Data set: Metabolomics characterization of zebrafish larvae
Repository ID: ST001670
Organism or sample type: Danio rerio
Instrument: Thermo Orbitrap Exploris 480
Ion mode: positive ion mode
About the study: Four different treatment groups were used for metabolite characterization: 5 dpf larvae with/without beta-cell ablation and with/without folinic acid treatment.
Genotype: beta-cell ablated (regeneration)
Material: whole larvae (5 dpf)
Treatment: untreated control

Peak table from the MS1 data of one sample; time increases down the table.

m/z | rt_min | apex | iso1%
247.166 | 7.38 | 9.3e4 | -
385.133 | 7.38 | 8.7e4 | -
182.109 | 7.39 | 6.7e5 | -
705.260 | 7.39 | 6.3e5 | -
105.035 | 7.39 | 4.8e5 | -
105.037 | 7.39 | 3.8e5 | -
369.100 | 7.39 | 3.1e5 | -
76.037 | 7.39 | 2.8e5 | -
704.256 | 7.39 | 2.4e5 | -
267.125 | 7.39 | 2.3e5 | -
75.787 | 7.39 | 1.7e5 | -
415.030 | 7.39 | 1.7e5 | -
562.199 | 7.39 | 1.7e5 | -
239.117 | 7.39 | 1.6e5 | -
239.130 | 7.39 | 1.5e5 | -
861.348 | 7.39 | 1.4e5 | -
159.113 | 7.39 | 1.2e5 | -
194.045 | 7.39 | 1.2e5 | -
88.078 | 7.39 | 1.1e5 | -
238.038 | 7.39 | 1.0e5 | -
146.092 | 7.39 | 8.5e4 | -
111.055 | 7.39 | 6.8e4 | -
262.112 | 7.39 | 6.7e4 | -
244.137 | 7.40 | 4.6e5 | -
325.129 | 7.40 | 4.3e5 | -
324.059 | 7.40 | 3.3e5 | -
417.161 | 7.40 | 3.0e5 | -
228.115 | 7.40 | 2.7e5 | -
360.140 | 7.40 | 2.0e5 | -
769.317 | 7.40 | 1.9e5 | -
201.087 | 7.40 | 1.7e5 | -
376.173 | 7.40 | 1.6e5 | -
755.338 | 7.40 | 1.5e5 | -
455.224 | 7.40 | 1.4e5 | -
491.198 | 7.40 | 1.4e5 | -
377.178 | 7.40 | 1.1e5 | -
310.114 | 7.40 | 1.1e5 | -
332.184 | 7.40 | 1.1e5 | -
400.053 | 7.40 | 1.0e5 | -
252.109 | 7.40 | 8.8e4 | -
